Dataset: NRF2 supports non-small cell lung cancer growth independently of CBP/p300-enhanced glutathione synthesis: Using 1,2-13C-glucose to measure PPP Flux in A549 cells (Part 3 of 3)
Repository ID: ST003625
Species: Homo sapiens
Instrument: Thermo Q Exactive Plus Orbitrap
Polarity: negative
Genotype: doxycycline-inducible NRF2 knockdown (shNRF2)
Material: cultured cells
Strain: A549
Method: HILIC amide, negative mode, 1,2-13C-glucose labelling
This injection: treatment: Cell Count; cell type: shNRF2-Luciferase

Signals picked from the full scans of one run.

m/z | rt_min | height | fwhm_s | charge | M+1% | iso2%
135.020 | 11.15 | 4.1e5 | 2 | - | - | -
191.019 | 11.17 | 7.7e5 | 276 | - | - | -
89.023 | 11.18 | 1.7e6 | 2 | - | - | -
127.000 | 11.19 | 1.2e6 | 4 | - | - | -
130.086 | 11.19 | 6.8e5 | 12 | - | - | -
61.987 | 11.19 | 3.1e6 | 8 | - | - | -
119.016 | 11.20 | 7.4e5 | 24 | - | - | -
123.901 | 11.20 | 3.3e5 | 27 | - | - | -
89.023 | 11.21 | 1.6e6 | 3 | - | - | -
134.017 | 11.21 | 3.3e5 | 6 | - | - | -
82.953 | 11.23 | 4.1e6 | 3 | - | - | -
119.034 | 11.25 | 5.5e5 | 7 | - | - | -
84.950 | 11.26 | 1.5e6 | 5 | - | - | -
127.000 | 11.26 | 1.2e6 | 7 | - | - | -
135.020 | 11.28 | 4.0e5 | 1 | - | - | -
127.000 | 11.28 | 1.1e6 | 1 | - | - | -
119.034 | 11.28 | 5.1e5 | 2 | - | - | -
91.030 | 11.28 | 8.3e5 | 10 | - | - | -
82.953 | 11.29 | 4.2e6 | 4 | - | - | -
88.039 | 11.29 | 1.4e6 | 2 | - | - | -
61.987 | 11.30 | 3.0e6 | 3 | - | - | -
91.030 | 11.30 | 8.3e5 | 12 | - | - | -
89.023 | 11.30 | 1.6e6 | 2 | - | - | -
84.950 | 11.30 | 1.5e6 | 4 | - | - | -
73.028 | 11.30 | 5.2e5 | 46 | - | - | -
135.020 | 11.30 | 4.0e5 | 2 | - | - | -
127.000 | 11.31 | 1.1e6 | 3 | - | - | -
119.034 | 11.32 | 5.5e5 | 3 | - | - | -
135.020 | 11.33 | 4.3e5 | 4 | - | - | -
61.987 | 11.35 | 3.0e6 | 2 | - | - | -
130.086 | 11.36 | 5.6e5 | 4 | - | - | -
134.017 | 11.37 | 3.3e5 | 93 | - | - | -
96.968 | 11.37 | 1.2e6 | 43 | - | - | -
84.950 | 11.38 | 1.4e6 | 2 | - | - | -
82.953 | 11.38 | 4.1e6 | 5 | - | - | -
61.987 | 11.38 | 2.9e6 | 3 | - | - | -
119.034 | 11.39 | 5.2e5 | 2 | 1 | 8 | -
119.034 | 11.40 | 4.7e5 | 1 | - | - | -
127.000 | 11.42 | 1.2e6 | 7 | - | - | -
61.017 | 11.43 | 5.0e6 | 3 | - | - | -
89.023 | 11.43 | 1.6e6 | 2 | - | - | -
61.017 | 11.44 | 4.9e6 | 1 | - | - | -
130.086 | 11.45 | 5.7e5 | 14 | - | - | -
135.020 | 11.45 | 3.7e5 | 4 | - | - | -
61.017 | 11.46 | 4.8e6 | 1 | - | - | -
135.020 | 11.46 | 3.8e5 | 2 | - | - | -
119.016 | 11.48 | 6.7e5 | 20 | - | - | -
89.023 | 11.49 | 1.7e6 | 4 | - | - | -
88.039 | 11.49 | 1.4e6 | 21 | - | - | -
61.987 | 11.50 | 3.0e6 | 5 | - | - | -
82.953 | 11.50 | 4.2e6 | 4 | - | - | -
84.950 | 11.50 | 1.5e6 | 6 | - | - | -
135.020 | 11.50 | 3.9e5 | 1 | - | - | -
91.030 | 11.52 | 7.6e5 | 4 | - | - | -
89.023 | 11.53 | 1.6e6 | 3 | - | - | -
135.020 | 11.53 | 3.9e5 | 3 | - | - | -
61.017 | 11.56 | 4.8e6 | 1 | - | - | -
82.953 | 11.57 | 4.2e6 | 2 | - | - | -
91.030 | 11.58 | 8.5e5 | 5 | - | - | -
119.034 | 11.58 | 4.8e5 | 3 | - | - | -
202.987 | 11.58 | 3.8e5 | 285 | - | - | -
61.987 | 11.59 | 3.0e6 | 11 | - | - | -
135.020 | 11.60 | 3.8e5 | 4 | - | - | -
61.017 | 11.60 | 5.0e6 | 1 | - | - | -
127.000 | 11.60 | 9.2e5 | 2 | - | - | -
82.953 | 11.61 | 4.1e6 | 3 | - | - | -
84.950 | 11.62 | 1.5e6 | 2 | - | - | -
89.023 | 11.63 | 1.6e6 | 5 | - | - | -
94.979 | 11.63 | 5.3e5 | 19 | - | - | -
129.055 | 11.63 | 4.0e5 | 68 | - | - | -
121.028 | 11.64 | 4.7e5 | 75 | - | - | -
84.950 | 11.64 | 1.5e6 | 2 | - | - | -
135.020 | 11.65 | 3.9e5 | 1 | - | - | -
61.017 | 11.66 | 5.0e6 | 2 | - | - | -
135.020 | 11.67 | 3.8e5 | 2 | - | - | -
91.030 | 11.67 | 7.9e5 | 4 | - | - | -
61.017 | 11.68 | 5.0e6 | 2 | - | - | -
84.950 | 11.68 | 1.5e6 | 3 | - | - | -
130.086 | 11.68 | 5.0e5 | 2 | - | - | -
82.953 | 11.69 | 4.2e6 | 2 | - | - | -
61.017 | 11.70 | 5.1e6 | 2 | - | - | -
89.023 | 11.70 | 1.6e6 | 2 | - | - | -
130.086 | 11.71 | 5.7e5 | 2 | - | - | -
73.028 | 11.72 | 4.9e5 | 40 | - | - | -
135.020 | 11.72 | 3.8e5 | 3 | - | - | -
61.017 | 11.72 | 4.9e6 | 1 | - | - | -
61.017 | 11.75 | 4.9e6 | 2 | - | - | -
61.987 | 11.75 | 3.0e6 | 5 | - | - | -
91.030 | 11.75 | 8.0e5 | 10 | - | - | -
135.020 | 11.75 | 3.4e5 | 3 | - | - | -
119.016 | 11.77 | 6.5e5 | 2 | 1 | 4 | -
89.023 | 11.77 | 1.7e6 | 4 | - | - | -
127.000 | 11.77 | 1.2e6 | 13 | - | - | -
130.086 | 11.78 | 5.6e5 | 8 | - | - | -
135.020 | 11.80 | 3.3e5 | 4 | - | - | -
89.023 | 11.81 | 1.6e6 | 3 | - | - | -
119.016 | 11.81 | 6.2e5 | 4 | - | - | -
82.953 | 11.82 | 4.3e6 | 1 | - | - | -
61.987 | 11.82 | 2.9e6 | 4 | - | - | -
119.034 | 11.82 | 5.6e5 | 17 | - | - | -
82.953 | 11.84 | 4.1e6 | 2 | - | - | -
123.901 | 11.84 | 3.6e5 | 17 | - | - | -
127.000 | 11.85 | 1.1e6 | 3 | - | - | -
218.006 | 11.86 | 3.6e5 | 286 | - | - | -
84.950 | 11.87 | 1.5e6 | 5 | - | - | -
61.987 | 11.87 | 2.9e6 | 1 | - | - | -
89.023 | 11.87 | 1.6e6 | 4 | - | - | -
91.030 | 11.88 | 7.7e5 | 2 | - | - | -
135.020 | 11.88 | 3.3e5 | 2 | - | - | -
61.017 | 11.89 | 5.1e6 | 2 | - | - | -
130.086 | 11.89 | 5.1e5 | 18 | - | - | -
82.953 | 11.91 | 4.3e6 | 1 | - | - | -
89.023 | 11.92 | 1.6e6 | 3 | - | - | -
119.034 | 11.92 | 5.3e5 | 4 | - | - | -
61.017 | 11.93 | 4.8e6 | 2 | - | - | -
84.950 | 11.93 | 1.5e6 | 7 | - | - | -
88.039 | 11.94 | 1.3e6 | 4 | - | - | -
61.987 | 11.95 | 3.0e6 | 7 | - | - | -
89.023 | 11.95 | 1.6e6 | 3 | - | - | -
123.901 | 11.95 | 4.1e5 | 20 | - | - | -
88.039 | 11.97 | 1.2e6 | 1 | - | - | -
119.034 | 11.97 | 5.4e5 | 5 | - | - | -
61.017 | 11.98 | 5.1e6 | 3 | - | - | -
119.016 | 11.99 | 6.5e5 | 12 | - | - | -
61.017 | 11.99 | 5.0e6 | 2 | - | - | -
82.953 | 12.00 | 4.2e6 | 2 | - | - | -
89.023 | 12.00 | 1.5e6 | 1 | - | - | -
61.987 | 12.01 | 2.8e6 | 1 | - | - | -
88.039 | 12.01 | 1.3e6 | 4 | - | - | -
91.030 | 12.01 | 8.2e5 | 4 | - | - | -
82.953 | 12.03 | 4.3e6 | 2 | - | - | -
121.028 | 12.03 | 4.6e5 | 13 | - | - | -
61.987 | 12.03 | 3.0e6 | 2 | - | - | -
119.016 | 12.05 | 6.4e5 | 6 | - | - | -
82.953 | 12.05 | 4.2e6 | 1 | - | - | -
119.034 | 12.05 | 5.1e5 | 3 | - | - | -
94.979 | 12.07 | 5.1e5 | 28 | - | - | -
135.020 | 12.07 | 3.3e5 | 5 | - | - | -
84.950 | 12.07 | 1.5e6 | 2 | - | - | -
61.987 | 12.08 | 3.0e6 | 8 | - | - | -
88.039 | 12.08 | 1.4e6 | 5 | - | - | -
119.034 | 12.09 | 5.4e5 | 4 | 1 | 9 | -
135.020 | 12.09 | 3.1e5 | 2 | - | - | -
89.023 | 12.11 | 1.7e6 | 2 | - | - | -
84.950 | 12.11 | 1.4e6 | 2 | - | - | -
91.030 | 12.11 | 8.3e5 | 3 | - | - | -
127.000 | 12.13 | 1.1e6 | 7 | - | - | -
91.030 | 12.13 | 7.8e5 | 3 | - | - | -
119.034 | 12.14 | 5.2e5 | 2 | - | - | -
61.017 | 12.15 | 5.0e6 | 2 | - | - | -
119.016 | 12.15 | 6.6e5 | 8 | - | - | -
135.020 | 12.15 | 3.2e5 | 2 | - | - | -
61.017 | 12.16 | 5.1e6 | 2 | - | - | -
84.950 | 12.16 | 1.5e6 | 3 | - | - | -
119.034 | 12.18 | 5.4e5 | 2 | - | - | -
89.023 | 12.18 | 1.6e6 | 4 | - | - | -
91.030 | 12.18 | 8.4e5 | 5 | - | - | -
135.020 | 12.18 | 3.2e5 | 3 | - | - | -
84.950 | 12.19 | 1.5e6 | 2 | - | - | -
123.901 | 12.21 | 4.2e5 | 6 | - | - | -
135.020 | 12.22 | 3.1e5 | 5 | - | - | -
89.023 | 12.22 | 1.6e6 | 2 | - | - | -
130.086 | 12.22 | 5.2e5 | 27 | - | - | -
61.987 | 12.23 | 2.9e6 | 2 | - | - | -
84.950 | 12.23 | 1.5e6 | 2 | - | - | -
82.953 | 12.24 | 4.2e6 | 3 | - | - | -
61.017 | 12.25 | 4.9e6 | 1 | - | - | -
84.950 | 12.25 | 1.5e6 | 2 | - | - | -
89.023 | 12.26 | 1.6e6 | 2 | - | - | -
82.953 | 12.27 | 4.2e6 | 4 | - | - | -
61.017 | 12.27 | 4.8e6 | 2 | - | - | -
84.950 | 12.27 | 1.5e6 | 2 | - | - | -
82.953 | 12.29 | 4.3e6 | 3 | - | - | -
119.016 | 12.30 | 6.3e5 | 3 | - | - | -
119.034 | 12.30 | 6.0e5 | 7 | - | - | -
61.017 | 12.32 | 5.0e6 | 2 | - | - | -
116.971 | 12.32 | 3.1e5 | 8 | - | - | -
89.023 | 12.34 | 1.7e6 | 5 | - | - | -
61.017 | 12.34 | 5.0e6 | 2 | - | - | -
82.953 | 12.35 | 4.3e6 | 1 | - | - | -
119.034 | 12.36 | 6.1e5 | 5 | - | - | -
91.030 | 12.36 | 8.6e5 | 7 | - | - | -
89.023 | 12.37 | 1.7e6 | 3 | - | - | -
135.020 | 12.37 | 3.3e5 | 8 | - | - | -
127.000 | 12.37 | 1.0e6 | 2 | - | - | -
116.971 | 12.39 | 3.9e5 | 2 | - | - | -
84.950 | 12.40 | 1.6e6 | 3 | - | - | -
82.953 | 12.41 | 4.4e6 | 3 | - | - | -
127.000 | 12.41 | 1.1e6 | 2 | - | - | -
61.987 | 12.42 | 3.0e6 | 11 | - | - | -
116.971 | 12.42 | 3.7e5 | 2 | - | - | -
91.030 | 12.43 | 8.4e5 | 7 | - | - | -
89.023 | 12.44 | 1.7e6 | 5 | - | - | -
119.016 | 12.44 | 6.5e5 | 7 | 1 | 5 | -
135.020 | 12.44 | 3.3e5 | 2 | - | - | -
84.950 | 12.45 | 1.5e6 | 6 | - | - | -
142.019 | 12.46 | 7.4e5 | 64 | - | - | -
135.020 | 12.48 | 3.0e5 | 2 | - | - | -
91.030 | 12.52 | 8.5e5 | 3 | - | - | -
61.987 | 12.56 | 3.2e6 | 4 | - | - | -
96.968 | 12.56 | 1.3e6 | 24 | - | - | -
82.953 | 12.57 | 4.6e6 | 3 | - | - | -
88.039 | 12.58 | 1.3e6 | 4 | - | - | -
135.020 | 12.59 | 3.2e5 | 5 | - | - | -
82.953 | 12.60 | 4.6e6 | 2 | - | - | -
91.030 | 12.60 | 8.6e5 | 2 | - | - | -
119.034 | 12.60 | 6.4e5 | 13 | - | - | -
135.020 | 12.61 | 3.0e5 | 1 | - | - | -
82.953 | 12.62 | 4.8e6 | 2 | - | - | -
91.030 | 12.62 | 8.7e5 | 1 | - | - | -
135.020 | 12.62 | 3.1e5 | 2 | - | - | -
61.987 | 12.63 | 3.2e6 | 7 | - | - | -
119.034 | 12.63 | 7.3e5 | 5 | - | - | -
91.030 | 12.65 | 8.6e5 | 2 | - | - | -
135.020 | 12.65 | 2.9e5 | 2 | - | - | -
119.016 | 12.66 | 6.8e5 | 5 | - | - | -
89.023 | 12.67 | 1.9e6 | 3 | - | - | -
82.953 | 12.69 | 4.8e6 | 3 | - | - | -
135.020 | 12.69 | 3.0e5 | 4 | - | - | -
88.039 | 12.70 | 1.2e6 | 3 | - | - | -
91.030 | 12.70 | 8.7e5 | 5 | - | - | -
89.023 | 12.73 | 1.9e6 | 2 | - | - | -
119.034 | 12.73 | 6.9e5 | 3 | - | - | -
82.953 | 12.74 | 4.9e6 | 1 | - | - | -
116.971 | 12.75 | 4.5e5 | 33 | - | - | -
135.020 | 12.76 | 2.9e5 | 2 | - | - | -
82.953 | 12.76 | 4.5e6 | 2 | - | - | -
89.023 | 12.77 | 2.0e6 | 2 | - | - | -
127.000 | 12.77 | 1.6e6 | 28 | - | - | -
96.968 | 12.77 | 1.3e6 | 14 | - | - | -
88.039 | 12.77 | 1.2e6 | 2 | - | - | -
82.953 | 12.79 | 5.1e6 | 2 | - | - | -
88.039 | 12.80 | 1.2e6 | 2 | - | - | -
89.023 | 12.80 | 2.0e6 | 3 | - | - | -
84.950 | 12.82 | 1.9e6 | 22 | - | - | -
88.039 | 12.84 | 1.2e6 | 4 | - | - | -
61.987 | 12.85 | 3.3e6 | 8 | - | - | -
96.968 | 12.85 | 1.1e6 | 1 | - | - | -
89.023 | 12.86 | 1.9e6 | 3 | - | - | -
311.169 | 12.86 | 7.5e5 | 3 | 1 | 18 | 9
325.184 | 12.87 | 9.6e5 | 3 | 1 | 20 | 5
96.968 | 12.88 | 1.1e6 | 3 | - | - | -
123.901 | 12.88 | 1.3e6 | 7 | - | - | -
339.200 | 12.88 | 6.9e5 | 3 | 1 | 24 | -
88.039 | 12.89 | 1.1e6 | 5 | - | - | -
119.034 | 12.89 | 8.1e5 | 15 | - | - | -
61.987 | 12.89 | 3.6e6 | 5 | - | - | -
255.233 | 12.90 | 3.7e6 | 4 | 1 | 16 | 1
127.000 | 12.90 | 1.4e6 | 3 | - | - | -
346.260 | 12.90 | 5.6e5 | 4 | - | - | -
116.933 | 12.90 | 6.3e5 | 4 | - | - | -
96.968 | 12.92 | 9.2e5 | 2 | - | - | -
283.264 | 12.93 | 4.2e6 | 5 | 1 | 20 | -
119.016 | 12.94 | 8.9e5 | 14 | - | - | -
123.901 | 12.96 | 1.8e6 | 7 | - | - | -
96.968 | 12.96 | 9.3e5 | 3 | - | - | -
